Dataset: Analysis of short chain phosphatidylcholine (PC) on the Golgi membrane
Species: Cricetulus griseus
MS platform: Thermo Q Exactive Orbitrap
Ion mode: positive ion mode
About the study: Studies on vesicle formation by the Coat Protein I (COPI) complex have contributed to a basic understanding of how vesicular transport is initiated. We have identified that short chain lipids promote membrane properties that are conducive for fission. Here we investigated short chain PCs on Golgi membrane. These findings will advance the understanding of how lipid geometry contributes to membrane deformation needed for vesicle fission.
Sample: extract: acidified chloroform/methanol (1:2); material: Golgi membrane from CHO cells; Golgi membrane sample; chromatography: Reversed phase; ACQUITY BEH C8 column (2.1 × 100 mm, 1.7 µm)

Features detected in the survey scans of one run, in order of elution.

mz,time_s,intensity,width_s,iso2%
484.2818,1116,1.2e6,7,-
926.6920,1116,1.1e6,10,-
530.5291,1116,1.0e6,9,-
512.1969,1116,9.5e5,9,-
615.5008,1118,3.7e6,9,-
392.2918,1118,1.7e6,11,-
741.3919,1118,1.6e6,7,-
591.5705,1118,7.0e5,6,-
806.5902,1119,4.8e6,10,-
619.5294,1119,3.1e6,7,-
796.5848,1119,2.3e6,14,-
359.2574,1119,1.9e6,9,-
493.4976,1119,1.5e6,19,-
807.6344,1119,1.0e6,10,-
477.4663,1119,8.1e5,10,-
644.5323,1119,7.3e5,10,-
294.3152,1119,6.5e5,7,-
659.5970,1121,4.8e6,13,-
970.7173,1121,2.3e6,14,-
833.6493,1121,1.9e6,10,-
575.5389,1121,1.6e6,6,-
299.2575,1121,1.6e6,9,-
600.5199,1121,1.4e6,7,-
592.5664,1121,1.3e6,10,-
632.5687,1121,1.0e6,10,-
510.5241,1121,9.0e5,11,-
784.5858,1121,8.1e5,11,-
685.6219,1121,6.7e5,23,-
202.9146,1121,6.7e5,9,-
327.2889,1121,5.7e5,16,-
574.5554,1122,4.4e6,9,-
762.6567,1122,4.3e6,10,-
864.6459,1122,2.1e6,10,-
952.7070,1122,8.5e5,7,-
581.5499,1122,7.2e5,6,-
435.4558,1122,6.7e5,19,-
341.3408,1122,5.9e5,7,-
461.4715,1122,5.5e5,24,-
517.4977,1122,5.2e5,19,-
725.3965,1123,4.3e6,7,-
700.1978,1123,4.2e6,7,48
340.0041,1123,3.1e6,7,-
576.5713,1123,1.9e6,11,-
680.3390,1123,1.8e6,7,-
323.3303,1123,1.5e6,9,-
637.3049,1123,1.4e6,7,-
734.5691,1123,1.4e6,10,-
522.3553,1123,9.3e5,11,-
586.5765,1123,6.5e5,7,-
602.5875,1125,4.2e6,16,-
568.5660,1125,3.4e6,11,-
600.5716,1125,2.5e6,10,-
325.2732,1125,2.1e6,11,-
505.4976,1125,1.7e6,16,-
831.5450,1125,1.2e6,10,-
518.5293,1125,1.1e6,6,-
833.6120,1125,5.5e5,11,-
611.1332,1126,4.7e6,7,-
589.5194,1126,4.4e6,7,-
624.5555,1126,4.4e6,9,-
730.2441,1126,4.0e6,9,51
577.1262,1126,3.4e6,7,-
612.1306,1126,3.4e6,7,-
625.5186,1126,3.2e6,7,-
612.2343,1126,2.7e6,6,-
643.5486,1126,2.4e6,7,-
415.0361,1126,2.1e6,7,-
611.1181,1126,1.7e6,7,-
531.4074,1126,1.7e6,19,-
620.5968,1126,1.5e6,11,-
479.4820,1126,1.4e6,29,-
618.5812,1126,1.3e6,9,-
870.6222,1126,1.2e6,13,-
609.7766,1126,1.1e6,7,-
836.6530,1126,1.1e6,6,-
810.6353,1126,1.0e6,23,-
286.0087,1126,9.7e5,6,-
809.5606,1126,8.8e5,14,-
285.0092,1128,4.8e6,9,-
299.0612,1128,4.3e6,9,-
611.2365,1128,3.9e6,7,-
611.1434,1128,3.9e6,6,-
595.1575,1128,3.4e6,9,28
642.5450,1128,3.3e6,9,-
221.0843,1128,2.8e6,7,-
281.0496,1128,2.5e6,7,-
239.0946,1128,2.1e6,7,-
821.6502,1128,2.1e6,10,-
527.5031,1128,1.9e6,9,-
610.5804,1128,1.4e6,6,-
822.6001,1128,1.2e6,13,-
508.3397,1128,9.3e5,7,-
489.0552,1128,8.6e5,6,-
760.5847,1129,4.9e6,13,-
480.3082,1129,4.5e6,9,-
591.4960,1129,3.9e6,6,-
569.5140,1129,3.6e6,7,-
628.5376,1129,2.8e6,17,-
366.1389,1129,2.6e6,7,-
958.7173,1129,2.0e6,7,-
512.1973,1129,2.0e6,9,-
766.5747,1129,1.8e6,20,-
721.5064,1129,1.7e6,7,-
660.4324,1129,1.2e6,7,-
669.4373,1129,1.1e6,9,-
262.2525,1129,1.0e6,11,-
268.9776,1129,9.5e5,6,-
639.2163,1129,9.1e5,6,-
594.5820,1129,9.0e5,10,-
828.6466,1130,4.7e6,13,69
495.2655,1130,4.2e6,7,-
439.2030,1130,3.8e6,6,-
628.6024,1130,3.4e6,10,-
668.5604,1130,3.1e6,9,-
562.5557,1130,2.7e6,9,-
327.0777,1130,2.5e6,7,-
383.1401,1130,2.1e6,6,-
646.6137,1130,1.9e6,11,-
894.2671,1130,1.9e6,6,-
685.4344,1130,1.8e6,7,-
651.5350,1130,1.6e6,7,-
653.5490,1130,1.4e6,4,-
805.6781,1130,1.1e6,6,-
797.5600,1130,1.1e6,7,-
644.5985,1130,1.1e6,6,-
611.5604,1130,8.6e5,6,-
369.3512,1130,7.3e5,11,-
866.6614,1130,5.5e5,19,-
791.6316,1132,4.2e6,6,-
633.4846,1132,3.2e6,7,-
686.5715,1132,3.2e6,7,-
551.3278,1132,1.9e6,6,-
626.5856,1132,1.6e6,6,-
803.6664,1132,1.5e6,7,-
588.5720,1132,1.5e6,4,-
832.6075,1132,1.2e6,14,-
463.4870,1132,9.3e5,17,-
489.5028,1132,9.0e5,13,-
311.2369,1132,6.6e5,6,-
825.6859,1133,4.8e6,9,-
240.2681,1133,4.1e6,9,-
519.5134,1133,3.1e6,11,-
554.5220,1133,2.0e6,9,-
768.5898,1133,1.2e6,10,-
874.6656,1133,9.4e5,7,-
524.5404,1133,9.2e5,11,-
475.4870,1133,8.4e5,16,-
265.2522,1133,7.4e5,11,-
629.5506,1135,5.1e6,9,-
601.5191,1135,3.9e6,9,-
618.5452,1135,2.8e6,6,-
811.5762,1135,2.1e6,9,-
643.5259,1135,1.9e6,7,-
266.2838,1135,1.8e6,11,-
490.3288,1135,9.8e5,6,-
640.2313,1135,9.2e5,6,-
654.5539,1135,6.7e5,9,-
627.5344,1136,5.2e6,19,-
644.5610,1136,3.7e6,13,-
392.2920,1136,2.9e6,11,-
561.5237,1136,2.7e6,10,-
462.2974,1136,2.2e6,10,-
804.5894,1136,1.9e6,7,-
644.5315,1136,1.4e6,6,-
851.6393,1136,1.0e6,11,-
752.6407,1136,9.7e5,9,-
670.5762,1136,8.3e5,10,-
294.3149,1136,8.2e5,7,-
585.5246,1136,6.9e5,6,-
215.0882,1136,3.3e5,44,-
711.3813,1138,5.1e6,7,-
552.5708,1138,4.2e6,7,-
566.5504,1138,4.1e6,7,-
688.5880,1138,2.6e6,7,-
616.6021,1138,1.8e6,9,-
786.6371,1138,1.7e6,14,-
770.6488,1138,1.6e6,11,-
614.5867,1138,1.1e6,6,-
591.6079,1138,8.5e5,20,-
287.2366,1138,7.2e5,7,-
590.5846,1138,3.3e5,7,-
645.5433,1139,4.4e6,7,-
203.4187,1139,2.6e6,13,-
718.5730,1139,2.2e6,11,-
828.6906,1139,2.0e6,9,-
794.6433,1139,1.8e6,10,-
844.6673,1139,1.7e6,14,-
666.6402,1139,1.3e6,14,-
203.6694,1139,1.1e6,13,-
667.6423,1139,1.0e6,6,-
338.2765,1139,1.0e6,7,-
269.2259,1139,4.6e5,14,-
687.6295,1139,3.5e5,17,-
600.5557,1140,1.5e6,10,-
523.5081,1140,1.2e6,9,-
625.4741,1140,1.1e6,9,-
682.6336,1140,8.4e5,7,-
891.6024,1140,3.8e5,7,-
624.1987,1142,2.0e6,6,-
640.6221,1142,7.3e5,10,-
